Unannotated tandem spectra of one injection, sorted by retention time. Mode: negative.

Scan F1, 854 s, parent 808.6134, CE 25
99.9249: 3
100.9325: 11
115.9196: 100
158.9746: 74
301.2187: 4

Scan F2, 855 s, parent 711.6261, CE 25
77.9086: 38
301.2149: 100
404.8920: 38
486.7480: 40
606.7368: 39

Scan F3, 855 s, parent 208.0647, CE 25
120.0176: 2
144.8921: 2
164.1070: 2
208.0644: 100

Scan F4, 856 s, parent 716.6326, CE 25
78.9174: 100
80.0538: 75
80.9149: 81
281.2459: 98
301.2243: 85
381.0623: 90
387.3263: 97
490.4019: 83
514.8816: 96
579.6123: 83

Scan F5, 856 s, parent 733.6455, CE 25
82.9526: 10
83.0239: 22
84.0079: 100
157.1962: 7
168.0346: 8
229.1627: 11
301.2170: 12
336.9144: 8
544.6564: 8
648.6299: 39

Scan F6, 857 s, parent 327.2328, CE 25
96.0334: 23
120.9282: 23
135.9128: 31
277.7946: 29
283.2422: 100
301.2148: 75
301.2482: 28

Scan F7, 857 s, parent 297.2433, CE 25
297.1134: 4
297.1715: 3
297.2076: 8
297.2428: 100

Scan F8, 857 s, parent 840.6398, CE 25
104.1110: 23
115.9197: 100
141.9565: 23
147.0205: 25
158.9747: 77
320.7731: 29

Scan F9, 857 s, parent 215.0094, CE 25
214.9600: 1
215.0092: 100
215.1275: 1

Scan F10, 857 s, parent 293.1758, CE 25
87.0620: 2
193.1593: 17
220.1464: 17
221.1540: 68
236.0777: 4
236.0818: 2
236.1049: 100
249.1864: 9
293.1776: 51

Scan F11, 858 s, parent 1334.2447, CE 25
301.2368: 84
403.0229: 45
684.6078: 100
767.0989: 40
1051.8024: 47
1102.7698: 47

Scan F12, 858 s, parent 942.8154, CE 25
98.0861: 3
166.9991: 3
220.1477: 5
221.1542: 57
221.1757: 4
236.1048: 98
279.2336: 4
293.1763: 100
293.2120: 6
301.2095: 12
318.9420: 5
869.2080: 4

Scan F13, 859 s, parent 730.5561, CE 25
78.9178: 10
78.9223: 2
80.9157: 100
301.2136: 3

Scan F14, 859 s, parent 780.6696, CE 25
103.0391: 58
110.9323: 14
115.9200: 21
131.0341: 100
131.0706: 28
144.8924: 17
308.9885: 15
339.0978: 14

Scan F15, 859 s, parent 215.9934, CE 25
144.0085: 2
215.9930: 100

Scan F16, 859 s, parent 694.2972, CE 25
237.2221: 3
263.2379: 4
349.3454: 2
366.3757: 3
367.3572: 3
392.3893: 14
408.3840: 2
616.6039: 3
618.6215: 5
648.6300: 100

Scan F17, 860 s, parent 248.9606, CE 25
112.9845: 100

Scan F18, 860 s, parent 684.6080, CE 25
79.0825: 44
89.9071: 41
421.8320: 48
485.9920: 49
535.7786: 47
684.6126: 100

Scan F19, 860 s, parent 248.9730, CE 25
112.9846: 16
248.9730: 100

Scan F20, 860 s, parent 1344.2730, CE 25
263.2365: 2
301.2130: 2
392.3885: 6
648.5035: 3
648.6307: 100
648.7587: 2

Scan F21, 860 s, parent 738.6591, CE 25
87.0076: 11
88.0028: 16
88.9869: 3
89.0233: 100
110.9383: 2
255.2327: 6
301.2256: 4
303.2338: 14

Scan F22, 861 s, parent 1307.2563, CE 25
130.8390: 1
146.1442: 1
301.1957: 1
301.2327: 3
326.8051: 2
612.6093: 1
674.6301: 4
675.6346: 4
831.1288: 2
1307.2561: 100

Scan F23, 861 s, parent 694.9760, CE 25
237.2222: 5
263.2387: 5
349.3485: 3
366.3754: 5
367.3575: 3
392.3901: 17
408.3853: 3
616.6060: 3
618.6227: 7
648.6310: 100
649.6341: 18

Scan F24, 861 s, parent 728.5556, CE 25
78.9178: 100
301.2315: 5

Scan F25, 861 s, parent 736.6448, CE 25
87.0076: 100
168.0494: 3
207.0059: 2
405.7683: 3
596.5856: 3

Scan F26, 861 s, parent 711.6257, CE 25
79.1029: 40
301.2318: 100
342.9633: 46
655.6870: 57

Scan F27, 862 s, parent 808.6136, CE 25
99.9246: 3
100.9326: 11
115.9197: 100
116.9277: 2
158.9747: 82

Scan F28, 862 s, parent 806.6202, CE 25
97.9300: 4
98.9381: 8
113.0594: 4
113.9253: 100
115.9199: 3
156.9802: 73
157.0497: 9
158.8918: 6
166.8921: 4
255.2323: 6
296.9501: 4
301.2171: 5
303.2352: 5
422.3041: 3
439.4504: 4
621.0446: 4
628.5214: 10
746.5720: 5
760.6235: 6

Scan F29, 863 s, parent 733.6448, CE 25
80.9154: 4
82.9529: 8
83.0239: 20
84.0079: 100
301.2143: 10
392.3895: 10
614.8221: 3
648.6304: 39
699.5375: 4

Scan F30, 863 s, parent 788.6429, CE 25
95.0126: 4
96.9592: 20
96.9650: 4
110.9392: 4
112.9840: 5
139.0061: 100
173.8092: 3
230.9615: 4
239.2018: 3
252.1196: 4
281.2475: 11
327.2324: 9
482.4343: 4
707.4453: 5
770.5123: 5

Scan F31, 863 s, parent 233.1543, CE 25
97.0646: 5
99.9249: 2
100.9247: 6
115.9197: 3
116.9198: 6
117.9279: 2
144.8958: 2
144.9515: 3
145.9232: 3
159.0655: 7
164.9267: 7
176.9414: 4
187.9347: 2
188.9425: 10
189.0546: 2
233.1542: 100

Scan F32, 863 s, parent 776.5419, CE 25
126.9041: 100
127.0401: 2
229.8153: 4

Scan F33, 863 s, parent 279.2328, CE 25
279.1252: 5
279.1612: 6
279.2032: 2
279.2327: 100

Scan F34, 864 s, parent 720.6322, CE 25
110.9290: 9
130.9000: 6
161.1617: 5
301.2185: 16
418.1618: 6
418.4089: 8
644.6429: 8
674.6391: 100

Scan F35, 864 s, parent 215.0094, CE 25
214.9597: 1
215.0093: 100
215.0483: 1
215.0577: 1
215.1279: 1

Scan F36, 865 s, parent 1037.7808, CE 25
110.9326: 4
279.2330: 72
281.2485: 100
283.2656: 16
301.2053: 6
301.2404: 5
498.3575: 3
1037.7783: 49

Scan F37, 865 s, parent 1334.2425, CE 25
265.2804: 77
301.2268: 100
347.3840: 76
396.8381: 68
402.8692: 79
406.3299: 65
1226.6073: 89

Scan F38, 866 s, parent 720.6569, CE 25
181.8102: 6
301.2183: 20
619.9602: 6
674.6441: 100

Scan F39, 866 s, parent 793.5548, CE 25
99.0442: 10
103.9192: 32
185.9491: 14
191.8274: 10
224.1514: 10
301.2268: 40
509.3167: 24
701.5391: 16
703.5479: 11
733.5284: 14
747.5513: 50
793.5498: 100

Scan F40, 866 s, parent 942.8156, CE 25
127.8800: 10
130.8238: 12
168.0279: 12
195.1198: 12
221.1541: 56
229.1629: 16
236.1045: 100
293.1755: 100
301.2118: 17
848.5352: 11

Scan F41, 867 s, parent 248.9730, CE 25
112.9846: 9
154.9729: 2
248.9729: 100

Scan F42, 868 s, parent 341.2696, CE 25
75.0075: 100
95.0189: 21
110.9414: 17
239.0408: 49
241.0788: 19
281.0882: 54
283.2641: 43
297.2418: 79
301.2065: 21
341.2709: 25

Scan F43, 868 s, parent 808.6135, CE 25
99.9248: 2
100.9325: 9
115.9197: 100
116.9274: 2
158.9746: 79

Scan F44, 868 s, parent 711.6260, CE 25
78.9996: 57
110.9285: 64
209.8991: 68
301.2393: 100
567.9907: 63
658.1196: 64

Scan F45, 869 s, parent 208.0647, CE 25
103.9190: 2
163.9858: 3
164.1080: 5
208.0644: 100

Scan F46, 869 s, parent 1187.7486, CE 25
78.9580: 22
152.9947: 100
279.2330: 52
281.2469: 22
301.2095: 51
415.2305: 13
433.2371: 46
695.4617: 12
697.4734: 14
1187.7557: 60

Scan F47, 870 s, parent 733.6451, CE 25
84.0077: 100
230.9912: 42
301.7586: 30
648.6260: 64

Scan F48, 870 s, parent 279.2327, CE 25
110.9337: 2
279.2327: 100

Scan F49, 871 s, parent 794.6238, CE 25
191.8716: 3
219.0659: 5
258.0649: 2
279.2402: 3
281.2502: 3
283.2639: 3
301.2248: 2
303.2332: 9
331.2596: 3
517.4756: 3
764.5783: 12
779.5984: 100
779.7632: 4
794.6248: 57

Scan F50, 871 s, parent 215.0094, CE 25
214.9597: 1
215.0091: 100
215.0478: 1
215.0573: 1
215.1274: 1

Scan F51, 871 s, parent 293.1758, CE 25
193.1590: 20
208.0643: 4
220.1465: 20
221.1540: 70
229.1031: 3
236.0774: 3
236.1049: 100
236.1326: 3
249.1860: 13
293.1776: 62

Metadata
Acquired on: Thermo Q Exactive Plus Orbitrap
Run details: method: negative mode, reversed phase C18; run type: pooled QC; material: Liver; chromatography: Reversed phase; ACQUITY UPLC CSH C18 (100 x 2.1mm,1.7um)
Dataset: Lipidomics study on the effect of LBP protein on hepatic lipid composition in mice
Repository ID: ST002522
